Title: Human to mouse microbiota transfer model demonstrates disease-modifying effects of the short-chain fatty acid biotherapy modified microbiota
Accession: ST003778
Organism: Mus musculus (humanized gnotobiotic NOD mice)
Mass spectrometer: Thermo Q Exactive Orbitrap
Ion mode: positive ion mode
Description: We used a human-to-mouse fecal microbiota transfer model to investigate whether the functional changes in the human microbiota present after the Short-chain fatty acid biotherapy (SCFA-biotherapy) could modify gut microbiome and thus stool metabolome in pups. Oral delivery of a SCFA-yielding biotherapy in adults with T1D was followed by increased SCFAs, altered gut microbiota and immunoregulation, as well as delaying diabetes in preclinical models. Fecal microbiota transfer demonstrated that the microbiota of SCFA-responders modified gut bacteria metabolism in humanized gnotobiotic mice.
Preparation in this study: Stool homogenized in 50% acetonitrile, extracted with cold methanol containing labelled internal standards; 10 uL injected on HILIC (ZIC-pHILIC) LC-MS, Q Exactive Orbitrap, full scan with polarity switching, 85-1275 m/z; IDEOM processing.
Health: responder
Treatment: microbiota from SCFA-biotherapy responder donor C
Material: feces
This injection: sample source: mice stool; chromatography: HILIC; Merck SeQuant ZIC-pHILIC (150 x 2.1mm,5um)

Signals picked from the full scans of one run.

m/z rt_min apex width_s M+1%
288.1192 15.60 3.4e6 12 -
184.0280 15.60 1.7e6 13 -
316.1253 15.60 1.1e6 16 -
274.1047 15.64 1.2e6 17 -
330.2027 15.65 4.3e6 14 18
386.6596 15.65 1.7e6 21 -
340.1874 15.65 1.1e6 30 -
365.1059 15.67 1.6e6 54 -
150.0765 15.70 5.5e6 16 -
262.1405 15.70 4.4e6 16 -
246.1089 15.70 2.5e6 18 15
264.6191 15.70 2.2e6 15 34
231.0981 15.70 2.2e6 14 -
293.1349 15.70 1.3e6 19 -
445.1932 15.71 3.0e6 28 36
241.1188 15.71 1.9e6 18 -
195.0295 15.71 1.7e6 16 -
348.0709 15.73 4.0e6 16 13
324.1295 15.73 2.3e6 21 -
342.1665 15.73 2.2e6 16 -
398.1331 15.74 2.3e6 16 -
316.1872 15.74 1.7e6 18 -
300.0958 15.74 1.4e6 12 -
331.1635 15.74 1.1e6 14 -
296.0984 15.76 2.9e6 22 -
117.0549 15.76 1.9e6 14 -
168.0789 15.77 3.5e6 53 -
360.1765 15.77 2.4e6 18 -
235.0929 15.77 1.1e6 23 -
400.1490 15.79 2.2e6 20 -
387.1611 15.79 1.1e6 15 -
305.1472 15.80 1.2e6 18 -
269.1864 15.82 3.2e6 32 -
389.1182 15.82 1.9e6 17 -
317.1460 15.82 1.6e6 20 -
290.0878 15.82 1.6e6 31 -
458.2260 15.83 1.2e6 16 -
244.1660 15.85 1.9e6 64 -
323.1454 15.86 5.7e6 35 -
298.1041 15.86 2.8e6 27 -
367.1143 15.86 2.5e6 17 26
344.1577 15.86 1.4e6 16 -
242.1252 15.86 1.3e6 14 -
225.1238 15.86 1.2e6 14 -
321.0661 15.88 3.4e6 14 28
198.0855 15.88 2.5e6 13 -
113.0711 15.88 1.5e6 14 -
359.1209 15.88 1.2e6 16 -
641.1243 15.89 2.2e6 15 -
209.1403 15.89 2.0e6 14 -
339.1549 15.89 1.4e6 15 -
434.2129 15.89 1.3e6 14 -
114.1028 15.89 1.2e6 16 -
246.1566 15.91 5.1e6 26 10
370.1735 15.91 3.3e6 19 -
296.1611 15.91 2.2e6 16 15
330.1187 15.91 2.0e6 18 -
233.1249 15.91 1.4e6 15 -
392.1306 15.93 1.9e6 17 -
432.1270 15.93 1.1e6 11 -
127.0687 15.94 4.2e6 15 -
324.1919 15.96 2.3e6 15 17
316.1594 15.97 4.9e6 29 -
261.1562 15.97 2.2e6 16 -
358.2105 15.97 1.4e6 16 -
429.2466 15.97 1.3e6 17 -
267.1344 15.99 1.3e6 19 -
492.1933 16.00 1.6e6 53 -
218.1505 16.02 5.7e6 18 13
332.1569 16.02 3.4e6 15 -
230.1869 16.03 3.3e6 23 -
472.2086 16.03 1.6e6 33 -
266.1869 16.05 3.8e6 28 14
260.1360 16.05 2.9e6 15 -
276.1675 16.05 1.4e6 18 -
278.1868 16.05 1.3e6 20 -
205.1016 16.05 1.1e6 24 -
257.1503 16.06 3.3e6 21 -
343.1736 16.06 1.9e6 15 -
375.1763 16.08 4.7e6 15 -
310.1766 16.08 4.1e6 17 18
289.1517 16.08 1.7e6 17 -
260.0769 16.08 1.3e6 23 -
233.1502 16.10 4.3e6 16 13
271.1286 16.10 1.8e6 15 -
307.0964 16.10 1.2e6 17 -
319.1620 16.11 4.0e6 17 16
427.2448 16.11 2.6e6 20 31
314.1846 16.11 1.2e6 11 -
382.0833 16.11 1.1e6 33 -
391.1830 16.11 1.1e6 28 -
228.0620 16.11 1.1e6 14 -
291.1544 16.14 2.0e6 18 -
351.1767 16.14 1.8e6 68 -
242.0664 16.16 1.3e6 18 -
270.1453 16.16 1.1e6 23 -
291.1314 16.19 1.2e6 14 -
261.1447 16.20 1.9e6 15 -
329.1718 16.22 5.2e6 16 26
116.0708 16.24 5.1e6 15 -
192.1389 16.24 1.3e6 77 -
407.2296 16.25 4.5e6 19 -
304.1877 16.25 2.0e6 18 19
220.0823 16.25 1.1e6 14 -
361.1560 16.27 1.3e6 28 -
98.0602 16.27 1.3e6 13 -
334.1613 16.30 2.9e6 27 -
94.9297 16.31 2.7e6 16 -
271.1409 16.33 3.5e6 19 29
372.1162 16.34 1.3e6 16 -
264.0719 16.36 3.4e6 14 -
172.0722 16.36 1.9e6 17 -
197.0985 16.36 1.2e6 18 -
326.0496 16.37 3.4e6 97 17
325.1607 16.37 1.6e6 23 -
267.1343 16.39 1.6e6 13 -
302.0278 16.39 1.1e6 15 -
168.0296 16.41 5.2e6 19 10
94.9297 16.41 3.1e6 6 -
205.1189 16.41 1.3e6 12 -
421.2451 16.42 1.6e6 16 -
285.1571 16.42 1.3e6 19 -
262.1401 16.44 3.9e6 14 12
261.0489 16.44 1.4e6 16 -
218.0431 16.45 1.1e6 21 -
278.0875 16.48 1.7e6 23 -
277.1515 16.48 1.2e6 14 -
262.0499 16.48 1.1e6 18 -
94.9297 16.50 3.7e6 7 -
329.0983 16.50 3.4e6 14 15
302.1547 16.50 1.7e6 31 -
293.6642 16.51 1.2e6 9 28
335.1009 16.51 1.1e6 14 -
404.2147 16.53 2.4e6 30 -
296.1974 16.54 2.0e6 26 -
297.6791 16.54 1.1e6 12 -
377.1543 16.56 1.6e6 15 -
253.1189 16.56 1.5e6 14 -
531.2679 16.57 2.5e6 28 25
301.1169 16.57 1.4e6 21 -
317.1470 16.57 1.0e6 26 -
94.9297 16.59 4.1e6 4 -
160.9018 16.59 3.3e6 65 -
292.1029 16.61 1.7e6 19 21
305.1466 16.61 1.6e6 19 -
330.1602 16.61 1.1e6 20 -
246.1090 16.62 1.4e6 17 -
276.1543 16.62 1.3e6 17 -
148.0972 16.64 5.1e6 48 -
178.8740 16.64 1.2e6 44 -
367.2057 16.68 1.6e6 29 -
94.9298 16.70 4.3e6 32 -
717.4682 16.70 1.3e6 62 -
176.8758 16.71 5.0e6 45 -
393.2140 16.71 3.8e6 17 21
543.1335 16.71 2.7e6 46 -
491.3004 16.71 1.8e6 57 -
633.2735 16.73 1.1e6 18 37
387.1611 16.74 1.1e6 17 -
287.1011 16.76 1.8e6 27 -
272.6587 16.76 1.7e6 38 -
376.1837 16.76 1.4e6 65 -
344.1818 16.77 1.2e6 18 -
310.1765 16.79 2.3e6 15 16
205.1189 16.79 1.9e6 22 -
403.2558 16.79 1.5e6 15 30
144.9278 16.80 1.0e6 96 -
522.2038 16.83 4.4e6 40 27
132.1022 16.83 2.6e6 28 -
247.1048 16.83 2.5e6 14 -
257.0903 16.85 4.4e6 14 12
372.1921 16.85 1.6e6 20 -
347.2293 16.90 2.1e6 16 -
285.0965 16.90 1.9e6 15 -
258.1450 16.90 1.3e6 17 -
198.1607 16.94 1.6e6 21 -
191.1396 16.94 1.1e6 17 -
232.1410 16.96 4.3e6 18 -
584.1597 16.96 2.4e6 28 25
437.2404 16.97 2.1e6 17 25
386.1781 16.97 1.3e6 24 -
146.1656 16.97 1.1e6 54 -
277.1038 16.99 1.8e6 14 -
420.1970 17.00 1.1e6 16 -
279.1557 17.02 1.8e6 26 -
233.1506 17.02 1.7e6 15 -
227.1145 17.02 1.5e6 17 -
289.0674 17.02 1.2e6 18 -
309.0870 17.02 1.2e6 16 -
389.1919 17.03 1.0e6 15 -
190.1192 17.05 1.6e6 14 -
265.1301 17.06 5.1e6 22 12
449.2403 17.06 3.1e6 25 -
302.1715 17.06 2.8e6 31 -
204.1348 17.06 1.4e6 16 -
357.1176 17.09 5.0e6 15 15
654.2456 17.09 2.0e6 29 -
218.1254 17.09 1.5e6 16 -
369.1784 17.09 1.1e6 22 -
452.2251 17.11 2.8e6 19 -
287.1431 17.13 1.4e6 35 -
293.1716 17.16 2.8e6 15 13
347.1675 17.16 1.5e6 15 -
516.2049 17.16 1.1e6 15 -
362.1684 17.16 1.1e6 26 -
257.1503 17.17 2.2e6 31 -
364.1010 17.19 1.5e6 44 -
684.2562 17.20 4.1e6 33 29
453.2073 17.20 1.1e6 39 -
816.2988 17.22 2.2e6 29 39
374.1199 17.22 1.9e6 15 16
335.1571 17.22 1.7e6 18 -
391.1833 17.22 1.6e6 19 -
705.1854 17.22 1.5e6 36 33
387.1623 17.23 2.3e6 22 14
337.1725 17.23 1.1e6 21 -
402.1625 17.25 1.4e6 18 -
222.1089 17.26 2.6e6 16 10
281.1863 17.26 1.5e6 41 -
146.1543 17.28 2.6e6 25 -
352.1145 17.28 1.2e6 16 -
344.1567 17.31 3.2e6 16 -
279.0271 17.31 1.6e6 16 -
463.2035 17.33 1.4e6 26 -
278.0877 17.33 1.1e6 22 -
209.1397 17.33 1.1e6 16 -
258.0977 17.34 2.8e6 17 12
176.1034 17.34 1.4e6 13 -
726.2672 17.36 1.3e6 32 -
846.3089 17.37 2.6e6 28 -
978.3521 17.37 1.7e6 31 -
359.1683 17.39 2.1e6 18 -
160.0761 17.39 1.2e6 68 -
277.1756 17.40 2.1e6 33 -
228.0508 17.40 1.3e6 13 -
847.3120 17.42 1.1e6 21 -
347.1226 17.43 1.9e6 21 -
422.1707 17.46 4.8e6 26 21
330.0937 17.46 4.0e6 17 17
255.1707 17.48 4.3e6 62 16
400.2082 17.48 3.6e6 15 25
299.1721 17.48 2.9e6 24 16
346.1766 17.48 1.7e6 35 -
1008.3625 17.48 1.4e6 24 47
198.1131 17.48 1.4e6 40 -
357.1657 17.50 4.5e6 23 23
660.7478 17.50 1.6e6 22 -
383.1237 17.51 2.4e6 16 -
386.1930 17.51 1.6e6 16 34
330.1600 17.51 1.2e6 15 -
160.0972 17.54 2.7e6 43 -
404.2149 17.57 2.5e6 26 -
660.2461 17.57 2.3e6 27 -
178.1079 17.59 1.5e6 43 -
200.0560 17.59 1.1e6 24 -
405.1744 17.60 1.2e6 18 -
741.7743 17.62 1.6e6 27 -
430.2198 17.65 1.3e6 16 -
291.1553 17.67 3.6e6 33 16
243.0747 17.67 2.3e6 13 -
181.1340 17.67 1.4e6 49 -
227.1009 17.71 1.8e6 13 -
390.1999 17.71 1.6e6 51 -
235.1293 17.73 2.3e6 15 -
741.2724 17.74 2.7e6 26 -
675.2502 17.74 1.5e6 22 67
250.1440 17.76 1.1e6 48 -
335.1568 17.77 2.1e6 18 -
359.1678 17.79 3.7e6 16 19
260.0534 17.81 3.0e6 15 -
391.1828 17.82 2.0e6 18 35
822.2994 17.82 1.3e6 14 -
138.1029 17.84 3.3e6 28 -
756.2773 17.85 1.7e6 19 74
307.1615 17.88 2.8e6 16 21
456.2205 17.90 4.1e6 22 -
237.1603 17.90 2.0e6 34 -
228.6142 17.90 1.6e6 23 -
416.2024 17.91 2.0e6 16 40
264.6303 17.91 1.5e6 17 -
233.1250 17.93 1.5e6 15 -
97.9915 17.95 3.0e6 71 -
270.0589 17.95 1.2e6 14 -
457.2244 17.95 1.1e6 21 -
148.1565 17.96 3.5e6 8 -
249.1448 17.96 1.6e6 11 -
295.2019 17.98 1.6e6 26 -
290.1464 17.99 2.1e6 15 -
116.1071 17.99 2.1e6 21 -
200.1287 17.99 1.1e6 38 -
481.2146 18.01 3.3e6 32 -
351.1765 18.01 2.7e6 33 -
264.0716 18.01 2.1e6 13 -
475.3260 18.01 1.4e6 8 -
148.1174 18.02 2.7e6 19 -
148.1126 18.06 5.4e6 8 -
254.1502 18.06 3.5e6 23 -
148.1211 18.07 5.3e6 23 -
116.0820 18.07 3.5e6 54 -
148.1495 18.07 2.7e6 17 -
147.1130 18.07 2.0e6 26 -
148.0888 18.07 1.2e6 27 -
148.0861 18.09 1.6e6 17 -
310.0755 18.09 1.3e6 56 -
307.1772 18.10 1.6e6 69 -
220.1548 18.12 3.6e6 26 -
191.1032 18.12 3.3e6 13 -
348.1922 18.12 3.3e6 28 -
149.1309 18.12 3.2e6 22 -
470.3708 18.12 2.5e6 287 -
324.6793 18.12 1.8e6 31 -
343.1866 18.12 1.3e6 6 -
263.1606 18.13 4.6e6 55 -
224.1133 18.13 4.1e6 36 -
323.1969 18.13 1.8e6 26 -
310.2129 18.13 1.3e6 13 -
104.0707 18.13 1.2e6 115 -
190.1079 18.13 1.1e6 58 -
148.1099 18.15 2.6e6 18 -
188.1763 18.16 1.1e6 238 -
376.1834 18.18 1.4e6 22 -
349.1754 18.18 1.2e6 8 -
148.1776 18.18 1.1e6 22 -
164.0921 18.21 1.5e6 27 -
276.1961 18.27 1.6e6 142 -
214.0913 18.29 2.1e6 173 -
290.1720 18.29 2.0e6 24 -
362.1666 18.32 1.1e6 19 -
425.2141 18.35 1.3e6 20 -
359.1545 18.40 1.2e6 16 -
148.1106 18.40 1.1e6 7 -
267.1567 18.45 1.5e6 19 -
334.1766 18.46 2.5e6 32 24
289.1548 18.46 1.2e6 48 -
188.1161 18.49 1.2e6 16 -
238.1553 18.59 3.9e6 71 -
330.1819 18.59 2.0e6 35 29
211.1446 18.59 1.6e6 70 -
365.2193 18.70 1.1e6 26 -
300.6409 18.70 1.1e6 26 -
375.2128 18.71 4.7e6 53 -
199.1196 18.71 1.7e6 20 -
280.2024 18.71 1.1e6 27 -
178.1442 18.71 1.1e6 22 -
106.0864 18.73 3.2e6 33 -
304.1658 18.73 1.2e6 47 -
160.1529 18.73 1.2e6 22 -
316.1367 18.80 1.5e6 13 -
267.1908 18.82 1.1e6 33 -
279.1707 18.85 1.3e6 29 -
320.1822 18.90 1.8e6 16 30
143.1182 18.94 3.0e6 31 10
118.0864 18.94 1.5e6 84 -
293.1712 18.96 3.3e6 41 -
355.2230 18.96 2.8e6 32 27
193.1342 18.96 2.0e6 57 -
126.0915 18.96 1.8e6 32 -
278.1868 18.96 1.2e6 59 -
241.1552 18.97 4.6e6 48 -
133.0974 19.04 4.3e6 37 7
116.0708 19.07 2.0e6 44 -
191.1548 19.07 1.4e6 76 19
309.1455 19.10 1.3e6 39 28
281.1864 19.11 2.4e6 30 -
212.1762 19.11 1.1e6 26 -
182.1028 19.13 4.0e6 45 -
171.1132 19.13 1.8e6 169 -
137.1076 19.13 1.7e6 36 -
251.1760 19.19 1.1e6 59 -
311.1970 19.19 1.0e6 27 -
270.1816 19.24 2.0e6 39 13
318.1816 19.24 1.3e6 44 26
157.1339 19.25 1.6e6 29 -
345.2024 19.30 1.4e6 27 -
208.1548 19.30 1.3e6 24 -
296.1344 19.30 1.1e6 74 -
346.1764 19.32 3.5e6 39 -
453.2034 19.33 1.2e6 26 -
452.2003 19.38 5.5e6 27 -
296.1972 19.44 2.7e6 39 18
205.1552 19.44 1.7e6 25 -
167.1183 19.47 3.3e6 61 -
242.1612 19.49 1.2e6 28 -
319.1621 19.50 5.0e6 24 20
233.1612 19.52 3.7e6 22 -
161.1288 19.52 2.9e6 30 7
340.1869 19.52 1.2e6 25 -
373.2336 19.62 5.5e6 161 24
209.1290 19.63 5.2e6 38 -
316.1745 19.63 3.1e6 29 20
304.0491 19.68 2.4e6 11 -
265.1548 19.68 1.3e6 45 -
398.2039 19.69 2.2e6 53 24
454.3475 19.71 4.6e6 283 -
220.1335 19.71 1.4e6 36 -
196.1168 19.73 2.3e6 28 -
364.1866 19.73 1.7e6 44 -
345.1813 19.73 1.5e6 27 -
157.5971 19.73 1.0e6 30 -
273.1564 19.74 2.1e6 16 -
